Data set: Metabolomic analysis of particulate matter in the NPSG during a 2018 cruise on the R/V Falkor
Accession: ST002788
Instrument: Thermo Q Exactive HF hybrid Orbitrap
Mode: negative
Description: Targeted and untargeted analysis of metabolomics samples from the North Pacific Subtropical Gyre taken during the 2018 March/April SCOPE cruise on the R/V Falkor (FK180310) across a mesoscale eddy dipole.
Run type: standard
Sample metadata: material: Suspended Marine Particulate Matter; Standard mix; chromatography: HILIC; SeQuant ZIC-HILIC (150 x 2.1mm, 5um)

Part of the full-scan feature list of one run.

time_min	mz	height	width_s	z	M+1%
5.62	363.167	1.2e5	10	-	-
5.63	129.018	2.4e5	37	-	-
5.63	278.133	1.2e5	10	-	-
5.65	185.082	3.3e5	39	-	-
5.65	61.010	2.0e5	54	-	-
5.65	319.140	1.3e5	6	-	-
5.66	145.051	8.8e5	5	-	-
5.66	171.067	7.2e5	5	-	-
5.66	121.051	7.1e5	4	-	-
5.66	157.051	5.7e5	4	-	-
5.66	133.051	5.2e5	4	-	-
5.66	159.066	5.0e5	7	-	-
5.66	136.051	5.0e5	11	-	-
5.66	150.066	4.4e5	24	-	-
5.66	186.078	4.4e5	5	-	-
5.66	144.056	3.9e5	6	-	-
5.66	175.062	3.3e5	14	-	-
5.66	147.067	3.2e5	6	-	-
5.66	162.067	3.2e5	9	-	-
5.66	172.062	2.7e5	9	-	-
5.66	187.061	2.4e5	7	-	-
5.66	189.077	2.3e5	11	-	-
5.66	119.060	2.3e5	8	-	-
5.66	134.981	1.3e5	16	-	-
5.66	141.004	1.2e5	9	-	-
5.66	239.140	1.2e5	10	-	-
5.68	120.056	8.2e5	4	-	-
5.68	105.045	7.5e5	5	-	-
5.68	131.035	6.8e5	5	-	-
5.68	130.040	6.8e5	5	-	-
5.68	118.040	6.2e5	4	-	-
5.68	134.035	5.4e5	5	-	-
5.68	61.027	2.9e5	19	-	-
5.68	146.071	2.9e5	9	-	-
5.68	229.108	1.7e5	27	-	-
5.68	303.145	1.6e5	23	-	-
5.68	263.114	1.3e5	38	-	-
5.68	174.078	1.2e5	6	-	-
5.71	96.976	2.1e5	14	-	-
5.72	60.983	9.1e5	7	-	-
5.72	89.023	6.4e5	18	-	-
5.72	135.970	2.9e5	32	-	-
5.72	95.979	2.0e5	15	-	-
5.72	171.102	2.0e5	22	-	-
5.72	185.154	1.8e5	67	-	-
5.74	60.869	7.2e5	7	-	-
5.74	61.115	7.1e5	30	-	-
5.74	273.099	1.2e5	13	-	-
5.75	227.293	2.4e5	107	-	-
5.75	79.956	1.9e5	20	-	-
5.75	189.113	1.4e5	8	-	-
5.77	199.097	1.3e5	18	-	-
5.77	305.125	1.2e5	10	-	-
5.80	75.008	2.4e5	14	-	-
5.80	201.113	1.4e5	41	-	-
5.80	157.015	1.2e5	9	-	-
5.81	331.140	1.2e5	9	-	-
5.83	273.135	3.7e5	44	-	-
5.83	226.054	1.2e5	15	-	-
5.84	165.019	1.5e5	41	-	-
5.87	60.983	9.9e5	20	-	-
5.89	86.024	3.9e5	32	-	-
5.89	101.004	2.8e5	34	-	-
5.89	245.139	1.4e5	5	-	-
5.90	61.017	9.6e5	4	-	-
5.90	91.029	8.9e5	6	-	-
5.90	145.051	7.7e5	6	-	-
5.90	120.056	5.7e5	13	-	-
5.90	148.051	4.4e5	6	-	-
5.90	101.077	2.4e5	5	-	-
5.90	146.071	2.0e5	15	-	-
5.90	162.066	2.0e5	10	-	-
5.90	121.040	1.8e5	11	-	-
5.90	169.086	1.3e5	6	-	-
5.92	171.067	4.5e5	4	-	-
5.92	65.997	4.4e5	12	-	-
5.92	131.035	4.0e5	7	-	-
5.92	100.970	2.0e5	5	-	-
5.92	161.046	1.1e5	8	-	-
5.93	60.967	7.9e5	6	-	-
5.93	146.024	1.5e5	56	-	-
5.93	229.144	1.2e5	10	-	-
5.95	90.970	4.9e5	108	-	-
5.95	227.129	1.7e5	28	-	-
5.95	257.103	1.7e5	23	-	-
5.95	301.129	1.4e5	14	-	-
5.95	136.076	1.4e5	6	-	-
5.96	72.992	4.8e5	206	-	-
5.96	141.003	2.2e5	17	-	-
5.96	155.071	2.1e5	26	-	-
5.96	75.008	1.5e5	9	-	-
5.96	391.198	1.4e5	24	-	-
5.96	113.060	1.2e5	7	-	-
5.98	82.040	6.7e5	5	-	-
5.98	65.013	6.0e5	5	-	-
5.98	68.013	5.8e5	5	-	-
5.98	60.870	5.5e5	26	-	-
5.98	136.051	4.2e5	6	-	-
5.98	101.285	2.3e5	37	-	-
5.98	99.019	1.9e5	15	-	-
5.98	173.082	1.7e5	11	-	-
5.99	100.762	2.2e5	36	-	-
5.99	227.296	2.2e5	16	-	-
5.99	215.074	1.9e5	34	-	-
6.01	300.980	4.2e5	4	-	-
6.01	219.124	1.9e5	53	-	-
6.02	110.035	7.0e5	13	-	-
6.02	61.001	5.5e5	3	-	-
6.02	284.268	1.6e5	22	-	-
6.04	61.009	2.3e5	24	-	-
6.04	60.974	2.1e5	24	-	-
6.04	103.030	1.9e5	44	-	-
6.04	247.119	1.6e5	16	-	-
6.05	101.004	3.6e5	34	-	-
6.05	375.203	1.3e5	30	-	-
6.07	130.086	4.0e5	19	-	-
6.08	157.015	1.2e5	14	-	-
6.11	335.172	2.9e5	24	-	-
6.11	97.065	2.4e5	17	-	-
6.11	261.135	1.2e5	12	-	-
6.11	202.073	1.2e5	10	-	-
6.13	146.071	1.6e5	5	-	-
6.14	60.967	4.5e5	14	-	-
6.14	305.125	2.0e5	53	-	-
6.14	138.030	1.6e5	6	-	-
6.14	303.145	1.3e5	23	-	-
6.16	61.027	3.0e5	51	-	-
6.17	101.042	3.5e5	34	-	-
6.17	180.052	2.1e5	24	-	-
6.17	210.078	1.3e5	7	-	-
6.19	145.051	9.2e5	10	-	-
6.19	136.051	5.5e5	6	-	-
6.19	118.040	5.1e5	7	-	-
6.19	157.051	4.8e5	6	-	-
6.19	66.009	4.3e5	10	-	-
6.19	133.051	3.5e5	23	-	-
6.19	107.024	3.5e5	8	-	-
6.19	147.067	3.2e5	4	-	-
6.19	60.947	2.7e5	119	-	-
6.19	96.056	2.3e5	17	-	-
6.19	108.056	1.7e5	6	-	-
6.19	144.056	1.4e5	8	-	-
6.19	227.129	1.4e5	16	-	-
6.19	241.108	1.3e5	22	-	-
6.20	99.008	2.5e5	64	-	-
6.20	100.003	1.2e5	12	-	-
6.22	60.983	9.8e5	15	-	-
6.22	100.039	8.4e5	54	-	-
6.22	125.035	2.7e5	8	-	-
6.22	245.103	2.6e5	51	-	-
6.22	99.019	2.1e5	15	-	-
6.22	103.030	1.9e5	12	-	-
6.22	141.003	1.9e5	9	-	-
6.22	61.010	1.8e5	18	-	-
6.22	257.140	1.4e5	10	-	-
6.23	60.957	2.2e5	14	-	-
6.25	119.034	1.2e5	8	-	-
6.28	199.097	1.3e5	7	-	-
6.29	114.935	7.8e5	72	-	-
6.29	96.008	1.2e5	7	-	-
6.31	60.974	1.6e5	19	-	-
6.31	315.146	1.1e5	7	-	-
6.32	61.002	5.5e5	15	-	-
6.34	235.119	2.4e5	42	-	-
6.34	363.167	1.4e5	10	-	-
6.36	121.051	5.9e5	4	-	-
6.36	172.976	1.5e5	52	-	-
6.36	391.198	1.5e5	12	-	-
6.37	60.870	6.3e5	6	-	-
6.37	131.035	4.6e5	9	-	-
6.37	157.051	4.3e5	5	-	-
6.37	271.119	2.2e5	33	-	-
6.37	100.763	1.9e5	15	-	-
6.37	100.003	1.3e5	22	-	-
6.39	117.018	8.9e5	77	-	-
6.39	92.024	7.0e5	4	-	-
6.39	82.040	5.6e5	4	-	-
6.39	65.013	5.6e5	7	-	-
6.39	120.056	5.4e5	7	-	-
6.39	148.051	5.4e5	5	-	-
6.39	150.066	5.2e5	5	-	-
6.39	136.051	5.1e5	4	-	-
6.39	82.029	4.9e5	5	-	-
6.39	163.062	4.6e5	14	-	-
6.39	134.035	4.4e5	5	-	-
6.39	147.067	3.4e5	12	-	-
6.39	146.072	2.6e5	14	-	-
6.39	97.040	2.0e5	9	-	-
6.39	121.040	1.8e5	18	-	-
6.39	69.008	1.6e5	10	-	-
6.39	137.035	1.5e5	7	-	-
6.39	108.056	1.5e5	13	-	-
6.39	96.056	1.5e5	7	-	-
6.39	375.203	1.2e5	22	-	-
6.40	66.009	2.9e5	4	-	-
6.40	94.029	1.2e5	7	-	-
6.42	61.017	5.7e5	8	-	-
6.42	178.072	2.7e5	13	-	-
6.42	116.071	2.6e5	16	-	-
6.43	60.967	4.9e5	6	-	-
6.43	231.087	2.6e5	42	-	-
6.43	227.294	2.1e5	23	-	-
6.43	60.974	1.9e5	7	-	-
6.43	273.098	1.7e5	132	-	-
6.43	101.077	1.4e5	6	-	-
6.44	60.870	4.7e5	11	-	-
6.46	96.976	1.1e5	16	-	-
6.47	266.090	3.1e5	9	-	-
6.47	257.103	1.5e5	54	-	-
6.47	257.140	1.2e5	12	-	-
6.49	284.268	1.4e5	11	-	-
6.50	60.974	1.5e5	27	-	-
6.55	65.013	5.1e5	6	-	-
6.55	76.990	4.5e5	45	-	-
6.55	82.040	4.4e5	4	-	-
6.55	177.077	3.8e5	136	-	-
6.55	149.046	1.6e5	5	-	-
6.55	134.071	1.6e5	12	-	-
6.55	155.071	1.5e5	14	-	-
6.55	303.145	1.2e5	5	-	-
6.55	247.119	1.1e5	21	-	-
6.56	68.013	5.9e5	14	-	-
6.56	226.054	1.3e5	7	-	-
6.58	61.009	1.6e5	4	-	-
6.59	241.108	1.2e5	14	-	-
6.61	135.030	8.1e5	21	-	-
6.61	162.041	1.6e5	21	-	-
6.64	92.024	8.8e5	4	-	-
6.64	82.029	7.8e5	4	-	-
6.64	114.019	2.9e5	9	-	-
6.64	60.980	1.3e5	10	-	-
6.65	61.001	8.0e5	7	-	-
6.65	203.092	3.8e5	100	-	-
6.65	180.958	1.4e5	11	-	-
6.67	166.054	6.5e5	142	-	-
6.67	61.036	2.5e5	61	-	-
6.69	60.870	5.9e5	10	-	-
6.69	307.054	3.0e5	16	-	-
6.69	227.201	1.2e5	25	-	-
6.70	131.035	9.5e5	5	-	-
6.70	105.045	9.1e5	4	-	-
6.70	121.051	8.9e5	5	-	-
6.70	65.013	8.4e5	7	-	-
6.70	82.040	8.3e5	7	-	-
6.70	130.040	8.1e5	5	-	-
6.70	171.067	8.0e5	5	-	-
6.70	134.035	7.7e5	4	-	-
6.70	157.051	7.2e5	5	-	-
6.70	133.051	6.5e5	5	-	-
6.70	186.078	6.3e5	6	-	-
6.70	148.051	6.2e5	9	-	-
6.70	159.066	6.2e5	7	-	-
6.70	163.062	6.1e5	6	-	-
6.70	136.051	6.0e5	8	-	-
6.70	122.035	5.4e5	5	-	-
6.70	147.067	5.1e5	6	-	-
6.70	150.066	4.7e5	9	-	-
6.70	162.067	4.6e5	7	-	-
6.70	124.051	4.6e5	5	-	-
6.70	173.082	4.1e5	4	-	-
6.70	189.077	4.1e5	5	-	-
6.70	144.056	4.0e5	5	-	-
6.70	66.009	3.7e5	5	-	-
6.70	138.066	3.6e5	14	-	-
6.70	149.046	3.2e5	5	-	-
6.70	121.040	2.9e5	5	-	-
6.70	90.009	2.8e5	6	-	-
6.70	119.060	2.6e5	6	-	-
6.70	108.019	2.4e5	24	-	-
6.70	190.073	2.2e5	8	-	-
6.70	137.035	2.2e5	9	-	-
6.70	116.024	2.1e5	7	-	-
6.70	160.051	2.0e5	8	-	-
6.70	164.046	1.7e5	13	-	-
6.70	185.154	1.7e5	29	-	-
6.70	217.072	1.4e5	8	-	-
6.72	391.198	1.2e5	9	-	-
6.73	289.056	1.4e5	13	-	-
6.73	60.979	1.2e5	6	-	-
6.76	562.874	1.3e5	8	-	-
6.78	155.071	1.2e5	17	-	-
6.79	61.027	2.9e5	6	-	-
6.79	60.974	1.8e5	34	-	-
6.79	127.050	1.5e5	15	-	-
6.79	169.086	1.5e5	15	-	-
6.79	271.119	1.4e5	23	-	-
6.81	201.113	1.6e5	66	-	-
6.82	113.060	1.5e5	66	-	-
6.84	66.009	3.5e5	12	-	-
6.84	99.019	2.5e5	17	-	-
6.84	152.046	1.2e5	11	-	-
6.85	60.870	5.8e5	21	-	-
6.85	61.004	1.7e5	7	-	-
6.87	138.027	1.8e5	22	-	-
6.90	100.985	7.6e5	4	-	-
6.90	60.967	4.2e5	6	-	-
6.90	69.008	1.5e5	9	-	-
6.90	137.035	1.5e5	10	-	-
6.90	229.108	1.3e5	7	-	-
6.91	118.040	6.2e5	7	-	-
6.91	126.997	3.0e5	8	-	-
6.91	183.067	2.1e5	7	-	-
6.91	210.078	1.9e5	5	-	-
6.91	119.024	1.7e5	9	-	-
6.91	172.976	1.6e5	5	-	-
6.91	184.062	1.3e5	9	-	-
6.94	97.040	1.6e5	11	-	-
6.96	82.029	6.3e5	6	-	-
6.96	148.051	6.1e5	15	-	-
6.96	65.013	5.9e5	14	-	-
6.96	186.078	4.2e5	11	-	-
6.96	138.066	3.8e5	8	-	-
6.96	198.078	3.2e5	7	-	-
6.96	160.051	2.0e5	15	-	-
6.96	102.055	1.2e5	6	-	-
6.97	120.056	7.0e5	15	-	-
6.97	171.067	5.4e5	10	-	-
6.97	157.051	4.9e5	8	-	-
6.97	107.043	4.4e5	4	-	-
6.97	162.067	3.4e5	8	-	-
6.97	147.067	3.1e5	7	-	-
6.97	127.039	2.7e5	90	-	-
6.97	225.089	1.6e5	11	-	-
6.97	213.089	1.6e5	6	-	-
6.97	125.990	1.5e5	15	-	-
6.99	131.035	5.7e5	10	-	-
6.99	116.024	2.2e5	6	-	-
6.99	185.154	1.1e5	15	-	-
7.02	79.956	3.0e5	24	-	-
7.02	95.979	1.7e5	47	-	-
7.06	61.017	5.6e5	9	-	-
7.06	133.051	4.2e5	8	-	-
7.06	111.055	3.7e5	6	-	-
7.06	147.067	3.5e5	6	-	-
7.06	133.040	1.7e5	16	-	-
7.06	146.035	1.4e5	15	-	-
7.06	164.971	1.3e5	17	-	-
7.06	165.078	1.3e5	16	-	-
7.08	145.051	8.9e5	4	-	-
7.08	92.024	6.5e5	6	-	-
7.08	130.040	6.2e5	6	-	-
7.08	105.045	5.7e5	5	-	-
7.08	68.013	5.3e5	10	-	-
7.08	123.055	5.2e5	4	-	-
7.08	82.040	5.0e5	4	-	-
7.08	136.051	5.0e5	6	-	-
7.08	131.035	4.9e5	4	-	-
7.08	150.066	4.8e5	5	-	-
7.08	163.062	4.7e5	11	-	-
7.08	65.997	4.6e5	24	-	-
7.08	81.045	4.3e5	11	-	-
7.08	60.967	4.0e5	18	-	-
7.08	107.024	3.5e5	6	-	-
7.08	86.024	3.4e5	9	-	-
7.08	124.051	3.3e5	5	-	-
7.08	418.103	3.0e5	14	-	-
7.08	90.009	2.8e5	6	-	-
7.08	187.062	2.6e5	7	-	-
7.08	93.008	2.6e5	5	-	-
7.08	173.082	2.5e5	9	-	-
7.08	161.046	1.7e5	18	-	-
7.08	152.046	1.2e5	10	-	-
7.10	80.964	5.7e5	16	-	-
7.10	289.093	1.8e5	28	-	-
7.11	157.015	1.4e5	18	-	-
7.13	346.082	5.2e5	15	-	-
7.14	89.023	5.8e5	60	-	-
7.14	282.059	2.6e5	13	-	-
7.16	61.027	2.9e5	32	-	-
7.16	393.098	2.0e5	24	-	-
7.17	268.104	1.9e5	13	-	-
7.17	117.055	1.3e5	16	-	-
7.17	157.086	1.2e5	8	-	-
7.19	229.108	1.5e5	20	-	-
7.20	305.125	1.1e5	12	-	-
7.22	226.054	1.3e5	23	-	-
7.22	219.124	1.2e5	4	-	-
7.23	65.013	9.7e5	6	-	-
7.23	131.035	8.2e5	5	-	-
7.23	92.024	7.7e5	5	-	-
7.23	105.045	6.2e5	4	-	-
7.23	122.035	6.1e5	5	-	-
7.23	66.009	6.0e5	6	-	-
7.23	130.040	6.0e5	5	-	-
7.23	163.062	5.3e5	4	-	-
7.23	110.035	5.3e5	13	-	-
7.23	157.051	5.1e5	6	-	-
7.23	186.078	4.0e5	5	-	-
7.23	95.024	3.7e5	6	-	-
7.23	111.055	3.6e5	6	-	-
7.23	202.073	2.8e5	6	-	-
7.23	99.019	2.4e5	4	-	-
7.23	97.040	2.3e5	6	-	-
7.23	108.055	1.9e5	6	-	-
7.23	160.051	1.9e5	7	-	-
7.23	206.103	1.6e5	14	-	-
7.23	216.089	1.6e5	6	-	-
7.23	283.079	1.3e5	13	-	-
7.25	132.983	7.3e5	54	-	-
7.25	60.870	6.6e5	10	-	-
